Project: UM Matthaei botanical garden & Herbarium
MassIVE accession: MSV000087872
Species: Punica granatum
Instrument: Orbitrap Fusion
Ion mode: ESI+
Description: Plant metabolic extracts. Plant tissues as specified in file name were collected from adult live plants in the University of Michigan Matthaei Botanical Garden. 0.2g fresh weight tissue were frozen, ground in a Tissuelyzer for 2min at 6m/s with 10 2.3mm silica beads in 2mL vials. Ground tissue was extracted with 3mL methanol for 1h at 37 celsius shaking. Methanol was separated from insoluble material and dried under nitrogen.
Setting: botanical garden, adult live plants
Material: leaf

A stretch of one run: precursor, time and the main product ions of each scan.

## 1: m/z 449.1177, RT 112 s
mass_to_charge: [403.1120, 285.0490, 267.0384, 257.0540, 239.0682, 239.0436, 221.0330, 179.0222]
intensity: [100.0, 9.2, 78.0, 3.9, 2.1, 39.3, 8.6, 2.0]

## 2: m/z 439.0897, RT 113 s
mass_to_charge: [403.1122, 281.0546, 275.0201, 257.0546, 257.0101, 239.0439, 221.0329]
intensity: [100.0, 3.8, 20.6, 5.6, 13.8, 34.8, 7.7]

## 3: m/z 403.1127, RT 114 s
mass_to_charge: [403.1121, 281.0553, 257.0547, 239.0436, 221.0336, 176.0280, 161.0115]
intensity: [100.0, 3.0, 10.9, 53.7, 9.1, 3.4, 3.3]

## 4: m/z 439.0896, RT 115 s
mass_to_charge: [403.1119, 336.4125, 281.0557, 275.0199, 257.0547, 257.0099, 239.0436, 222.1926, 221.0335, 93.9171]
intensity: [100.0, 6.2, 4.2, 21.4, 5.8, 11.6, 33.6, 3.4, 8.0, 3.2]

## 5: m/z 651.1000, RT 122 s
mass_to_charge: [453.0705, 363.0154, 345.0493, 327.0386, 309.0281, 291.0168, 267.0174, 201.0071, 182.9967, 164.9879]
intensity: [96.7, 12.3, 46.4, 100.0, 23.6, 13.4, 4.5, 8.6, 4.1, 5.3]

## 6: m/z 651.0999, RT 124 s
mass_to_charge: [453.0703, 363.0143, 345.0491, 327.0384, 309.0280, 291.0176, 269.0347, 201.0072, 182.9966, 164.9884]
intensity: [95.0, 12.0, 40.0, 100.0, 23.9, 11.9, 4.4, 8.7, 5.6, 5.9]

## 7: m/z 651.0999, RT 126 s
mass_to_charge: [453.0703, 363.0156, 345.0491, 327.0385, 309.0281, 291.0170, 225.0069, 201.0070, 182.9968, 164.9880]
intensity: [97.7, 9.3, 48.9, 100.0, 22.4, 13.6, 3.8, 7.0, 5.3, 3.8]

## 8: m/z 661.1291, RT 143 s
mass_to_charge: [453.0706, 373.0436, 345.0495, 327.0384, 309.0269, 291.0185, 243.0168, 225.0074, 201.0074, 164.9874]
intensity: [87.3, 15.7, 49.6, 100.0, 25.4, 14.5, 7.0, 7.5, 12.4, 6.7]

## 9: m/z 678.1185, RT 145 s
mass_to_charge: [632.8016, 453.0714, 390.0338, 345.0492, 327.0384, 309.0285, 267.0173, 243.0184, 201.0070, 182.9964]
intensity: [4.9, 30.9, 76.5, 47.0, 100.0, 17.1, 6.2, 6.1, 14.7, 5.3]

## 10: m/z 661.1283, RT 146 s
mass_to_charge: [453.0703, 373.0438, 345.0498, 327.0388, 309.0275, 291.0175, 269.0334, 201.0070, 182.9970, 164.9871]
intensity: [100.0, 17.1, 41.5, 98.7, 27.7, 11.4, 5.4, 9.7, 5.5, 6.3]

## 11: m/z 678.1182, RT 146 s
mass_to_charge: [453.4255, 453.0687, 433.9186, 390.0346, 345.0490, 327.0383, 309.0283, 243.0176, 201.0077, 164.9869]
intensity: [6.2, 38.9, 6.1, 70.8, 43.8, 100.0, 11.7, 6.3, 7.4, 6.3]

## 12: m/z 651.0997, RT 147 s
mass_to_charge: [453.0703, 363.0143, 345.0491, 327.0385, 309.0291, 291.0186, 269.0338, 219.0180, 201.0077, 164.9883]
intensity: [100.0, 10.7, 46.2, 97.1, 24.0, 11.8, 6.1, 4.3, 9.3, 4.9]

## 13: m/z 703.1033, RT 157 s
mass_to_charge: [554.8822, 541.0489, 389.0390, 382.6567, 371.0273, 363.0574, 336.3422, 336.3055, 237.0278, 219.0174]
intensity: [7.0, 13.9, 100.0, 6.7, 39.6, 7.1, 15.2, 9.4, 21.0, 24.0]

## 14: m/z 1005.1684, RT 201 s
mass_to_charge: [205.0972, 188.0706, 146.0600]
intensity: [37.0, 100.0, 10.7]

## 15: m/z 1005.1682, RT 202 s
mass_to_charge: [205.0973, 188.0706, 146.0602]
intensity: [38.5, 100.0, 10.1]

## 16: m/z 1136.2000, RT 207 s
mass_to_charge: [465.0637, 447.0565, 321.0226, 315.0703, 303.0138, 297.0601, 277.0342, 171.0287, 153.0182, 127.0392]
intensity: [10.5, 13.3, 5.0, 38.5, 26.7, 24.2, 100.0, 24.9, 75.1, 9.9]

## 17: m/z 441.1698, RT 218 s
mass_to_charge: [441.1731, 315.0709, 297.0605, 171.0288, 153.0182, 127.0391, 97.0288]
intensity: [13.6, 8.9, 8.0, 8.0, 45.1, 100.0, 4.1]

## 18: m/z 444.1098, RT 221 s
mass_to_charge: [300.0684, 299.0671, 156.0260, 155.0229, 154.0216, 153.0182, 130.0467, 129.0436, 128.0425, 127.0391]
intensity: [12.9, 6.9, 13.5, 30.7, 44.7, 58.9, 12.4, 31.4, 61.1, 100.0]

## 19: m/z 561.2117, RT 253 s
mass_to_charge: [431.1484, 381.1477, 269.0953, 261.1268, 192.0654, 149.0744, 121.0287, 85.0289]
intensity: [2.3, 36.3, 100.0, 9.9, 25.6, 51.3, 9.4, 2.3]

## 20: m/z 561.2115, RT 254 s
mass_to_charge: [431.1462, 381.1476, 269.0953, 261.1274, 192.0655, 149.0744, 121.0285]
intensity: [2.9, 34.0, 100.0, 10.3, 21.4, 39.7, 8.5]

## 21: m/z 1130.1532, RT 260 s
mass_to_charge: [943.1053, 495.0419, 477.0303, 449.0360, 279.0505, 221.0091, 153.0183, 127.0393]
intensity: [16.3, 6.0, 10.7, 4.0, 2.5, 2.0, 100.0, 2.3]

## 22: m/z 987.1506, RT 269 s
mass_to_charge: [800.0975, 799.0930, 798.0900, 797.0815, 351.0349, 304.0171, 303.0135, 278.0373, 277.0341, 235.0233]
intensity: [100.0, 28.3, 9.3, 4.4, 5.9, 12.9, 25.4, 8.2, 19.0, 4.9]

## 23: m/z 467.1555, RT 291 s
mass_to_charge: [467.1522, 341.1208, 179.0701, 153.0182, 149.0206, 137.0598, 135.1433, 127.0392]
intensity: [100.0, 24.7, 14.0, 10.8, 3.4, 12.2, 1.1, 45.3]

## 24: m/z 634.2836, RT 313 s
mass_to_charge: [634.2812, 508.2485, 394.8158, 166.1676, 154.0210, 153.0185, 132.9656]
intensity: [100.0, 12.7, 6.8, 6.3, 6.2, 13.1, 5.6]

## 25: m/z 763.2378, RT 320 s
mass_to_charge: [763.2421, 746.9818, 637.2101, 511.1787, 493.1655, 461.1424, 321.8684, 199.1900, 125.9880, 97.1187]
intensity: [100.0, 6.3, 53.1, 26.5, 9.4, 4.4, 4.9, 4.2, 4.5, 4.4]

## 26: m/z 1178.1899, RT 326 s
mass_to_charge: [991.1383, 839.1302, 537.1278, 519.1138, 393.0809, 319.0098, 303.0133, 277.0343, 153.0182, 109.0291]
intensity: [46.9, 78.8, 9.3, 9.6, 26.1, 7.8, 53.0, 31.2, 100.0, 6.0]

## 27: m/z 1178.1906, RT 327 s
mass_to_charge: [991.1402, 839.1290, 537.1240, 519.1144, 393.0812, 319.0094, 303.0136, 277.0341, 153.0182, 109.0290]
intensity: [42.7, 77.3, 13.1, 10.6, 27.5, 10.7, 56.1, 29.5, 100.0, 9.5]

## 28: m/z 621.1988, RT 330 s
mass_to_charge: [621.1960, 495.2488, 495.1657, 331.0245, 166.9365, 131.1136]
intensity: [100.0, 8.1, 21.8, 4.2, 4.4, 3.6]

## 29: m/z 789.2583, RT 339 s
mass_to_charge: [789.2568, 721.4568, 663.2260, 662.2929, 537.1936, 519.1827, 393.1505, 170.9198, 160.9010, 127.8885]
intensity: [100.0, 2.2, 57.2, 1.7, 37.9, 9.6, 11.3, 1.6, 1.6, 1.7]

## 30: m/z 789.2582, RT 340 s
mass_to_charge: [789.2573, 663.2242, 537.1940, 519.1851, 484.9742, 393.1517, 384.9899, 373.3035, 306.6685, 205.0662]
intensity: [100.0, 53.1, 27.6, 6.9, 2.2, 8.6, 2.2, 2.5, 2.0, 2.1]
